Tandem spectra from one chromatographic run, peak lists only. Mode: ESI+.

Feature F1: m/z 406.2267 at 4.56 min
<mz>133.0875 144.0790 177.1157 180.1060 189.0478 233.0750 249.1265 251.0844 277.1011 278.1071 403.2263 403.7215 404.2193 406.2257</mz>
<rel>70 56 72 44 45 38 31 30 54 29 53 97 45 1000</rel>

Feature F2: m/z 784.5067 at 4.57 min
<mz>117.0948 131.0723 133.0886 134.0910 175.0994 177.1156 219.1248 221.1445 265.1705 309.1978 353.2257 767.4780 768.4807 784.5051</mz>
<rel>58 103 1000 90 137 496 63 126 97 149 95 221 64 280</rel>

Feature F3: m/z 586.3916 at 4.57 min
<mz>242.1568 255.1648 268.1725 279.6937 297.6921 310.7004 322.2209 322.7227 323.7091 324.2088 336.7154 364.7481 365.2510 379.2433</mz>
<rel>413 912 346 317 339 592 1000 565 562 270 340 665 341 269</rel>

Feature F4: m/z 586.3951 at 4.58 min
<mz>242.1587 255.1670 268.1746 279.6954 297.6940 310.7023 311.2041 322.2231 322.7238 323.7117 336.7184 364.7502 365.2515 366.2373</mz>
<rel>551 854 542 368 324 674 388 1000 520 712 324 715 356 342</rel>

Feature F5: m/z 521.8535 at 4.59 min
<mz>119.0936 130.0665 130.0860 133.0892 136.0773 137.0622 140.0753 151.1029 180.1053 183.0854 185.1320 199.1864 210.0968 343.2126</mz>
<rel>496 539 715 646 763 694 681 461 1000 461 500 698 535 474</rel>

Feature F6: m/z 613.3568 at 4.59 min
<mz>261.1682 262.1734 269.1837 275.1841 301.2004 342.2408 342.7439 343.7223 384.7651 386.2549 604.3542 604.8448 611.3420 613.3578</mz>
<rel>37 27 28 43 30 62 41 32 49 35 57 28 1000 893</rel>

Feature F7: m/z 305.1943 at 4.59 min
<mz>95.0893 107.0726 108.0836 120.0832 121.0917 122.1009 124.0784 138.0960 162.0955 166.0907 167.0961 180.1069 181.1106 245.1718</mz>
<rel>69 57 174 139 104 56 139 201 86 208 68 1000 102 180</rel>

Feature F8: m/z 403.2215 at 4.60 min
<mz>102.0705 103.0420 124.0864 133.0897 144.0810 174.0750 177.1176 196.0947 207.0579 233.0740 251.0863 277.1036 381.2068 403.2195</mz>
<rel>165 180 166 768 174 141 195 161 218 208 185 364 173 1000</rel>

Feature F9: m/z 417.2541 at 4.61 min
<mz>98.0620 124.0802 133.0905 144.0814 150.0953 169.1071 170.1131 176.1137 177.1180 180.1073 198.1444 202.1276 255.1676 287.1819</mz>
<rel>154 186 1000 283 232 147 361 238 805 257 492 172 408 152</rel>

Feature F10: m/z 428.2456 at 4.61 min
<mz>133.0905 144.0815 145.0224 150.0961 177.1190 207.0596 221.1455 233.0795 277.1065 425.2379 425.7388 426.2391 426.7377 428.2449</mz>
<rel>33 20 27 17 49 27 20 17 20 47 103 35 25 1000</rel>

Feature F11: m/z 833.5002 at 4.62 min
<mz>133.0902 177.1168 833.5007</mz>
<rel>12 8 1000</rel>

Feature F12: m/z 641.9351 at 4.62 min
<mz>242.1590 255.1680 268.1773 297.6961 310.7049 311.2064 323.7121 324.2148 335.2324 366.2396 377.7616 378.2637 379.2487 420.2888</mz>
<rel>377 761 453 550 731 353 555 335 472 371 1000 656 464 418</rel>

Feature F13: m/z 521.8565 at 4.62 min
<mz>120.0858 129.1154 168.1030 169.1072 177.1158 180.1085 184.0865 242.1640 243.1490 246.1242 255.1722 261.1687 312.1274 343.1226</mz>
<rel>825 546 608 567 639 1000 552 722 587 546 639 624 655 593</rel>

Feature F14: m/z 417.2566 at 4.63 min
<mz>124.0817 133.0913 144.0822 150.0974 166.0961 175.1047 176.1132 177.1183 180.1084 198.1460 199.1030 213.1416 221.1446 255.1678</mz>
<rel>86 1000 273 120 98 93 122 516 121 243 83 90 174 142</rel>

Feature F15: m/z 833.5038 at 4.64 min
<mz>133.0921 175.1032 177.1193 178.1205 494.3116 830.5599 833.5040</mz>
<rel>16 6 9 7 6 6 1000</rel>

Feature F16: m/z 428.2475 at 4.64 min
<mz>133.0910 144.0809 177.1179 180.1094 181.1118 233.0794 251.0927 268.1814 277.1067 425.2363 425.7399 426.2422 426.7383 428.2477</mz>
<rel>113 39 70 136 28 44 21 27 27 63 64 41 21 1000</rel>

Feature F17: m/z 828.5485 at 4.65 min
<mz>131.0743 133.0910 134.0951 175.1026 177.1188 178.1227 219.1321 221.1475 265.1726 305.1999 309.1995 811.5183 812.5232 828.5442</mz>
<rel>93 1000 64 143 521 84 122 238 56 57 125 237 66 234</rel>

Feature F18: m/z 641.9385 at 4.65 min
<mz>242.1613 255.1704 268.1786 297.6973 310.7054 323.7139 324.2143 335.2346 366.2436 377.7633 378.2660 379.2517 392.2609 420.2918</mz>
<rel>439 659 446 454 711 612 362 434 428 1000 547 620 370 464</rel>

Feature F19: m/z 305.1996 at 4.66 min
<mz>95.0907 108.0857 120.0853 121.0926 122.0987 124.0812 138.0974 162.0975 166.0927 167.0991 168.1071 180.1098 181.1134 245.1754</mz>
<rel>32 204 115 85 38 187 181 62 189 57 43 1000 82 165</rel>

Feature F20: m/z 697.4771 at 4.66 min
<mz>242.1628 255.1691 287.1858 297.6990 310.7067 311.2076 323.7180 366.2440 379.2516 379.7532 390.7721 392.2596 433.3021 433.8039</mz>
<rel>552 586 414 1000 901 373 711 701 617 405 519 513 720 374</rel>

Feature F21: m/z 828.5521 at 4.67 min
<mz>131.0769 133.0916 175.1017 177.1190 178.1255 219.1301 221.1489 229.1647 265.1779 309.2015 550.3511 811.5219 812.5129 828.5519</mz>
<rel>90 1000 176 604 69 94 197 69 86 108 80 159 73 303</rel>

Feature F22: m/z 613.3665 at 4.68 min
<mz>150.0979 180.1110 210.1452 262.1783 288.1978 330.7248 342.2444 343.7310 561.8403 604.3583 604.8611 605.3604 611.3557 613.3669</mz>
<rel>40 63 53 43 44 51 40 67 40 73 122 46 89 1000</rel>

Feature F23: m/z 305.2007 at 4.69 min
<mz>95.0895 108.0861 120.0861 121.0940 124.0818 138.0980 162.0988 166.0939 167.1003 180.1103 181.1138 217.1780 245.1768 246.1805</mz>
<rel>45 129 98 91 168 240 134 162 70 1000 128 39 175 38</rel>

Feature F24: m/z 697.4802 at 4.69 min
<mz>255.1714 268.1804 297.6994 310.7114 311.2113 323.7152 366.2447 379.2556 379.7561 390.7737 392.2642 433.3040 433.8053 434.7915</mz>
<rel>541 403 585 991 374 673 577 512 356 711 389 1000 601 536</rel>

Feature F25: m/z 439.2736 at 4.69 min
<mz>102.0715 131.0757 133.0923 134.0962 144.0838 166.0979 175.1035 177.1200 178.1266 221.1484 265.1803 305.1657 419.2491 437.2572</mz>
<rel>99 129 1000 101 565 108 94 868 95 228 104 96 120 131</rel>

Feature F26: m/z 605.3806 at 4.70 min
<mz>133.0909 180.1101 211.1200 268.1808 305.1989 333.2109 377.2328 443.7429 447.2509 562.8635 563.3600 596.3808 596.8884 605.3813</mz>
<rel>56 24 27 24 30 26 27 26 32 42 31 42 24 1000</rel>

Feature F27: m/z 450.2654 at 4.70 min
<mz>120.0859 133.0924 144.0825 177.1211 180.1092 233.0785 251.0921 277.1101 425.2469 425.7414 447.2573 447.7583 448.2547 450.2656</mz>
<rel>21 64 48 62 30 19 18 30 20 19 76 76 42 1000</rel>

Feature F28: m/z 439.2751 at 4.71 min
<mz>102.0731 133.0922 134.0970 144.0840 166.0978 177.1196 178.1274 221.1481 243.1323 261.1431 375.2172 419.2461 435.2477 437.2547</mz>
<rel>115 1000 77 365 115 595 72 190 82 84 72 109 80 98</rel>

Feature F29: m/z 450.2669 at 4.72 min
<mz>120.0841 133.0928 144.0839 177.1208 188.0797 207.0605 221.1495 233.0806 240.1224 425.2452 447.2570 447.7589 448.2642 450.2672</mz>
<rel>20 57 39 33 23 20 22 21 21 27 76 95 30 1000</rel>

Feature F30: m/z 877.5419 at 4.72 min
<mz>133.0912 134.0953 177.1184 178.1426 180.1130 182.0909 392.2384 618.2827 873.5859 874.5894 875.5859 877.5421</mz>
<rel>10 6 14 5 6 5 6 6 7 10 8 1000</rel>

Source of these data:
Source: Homo sapiens
MS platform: maXis
Study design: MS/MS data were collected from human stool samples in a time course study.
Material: stool
Method: maXis instrument, MS/MS
Dataset: Human Stool Study from Human Stool
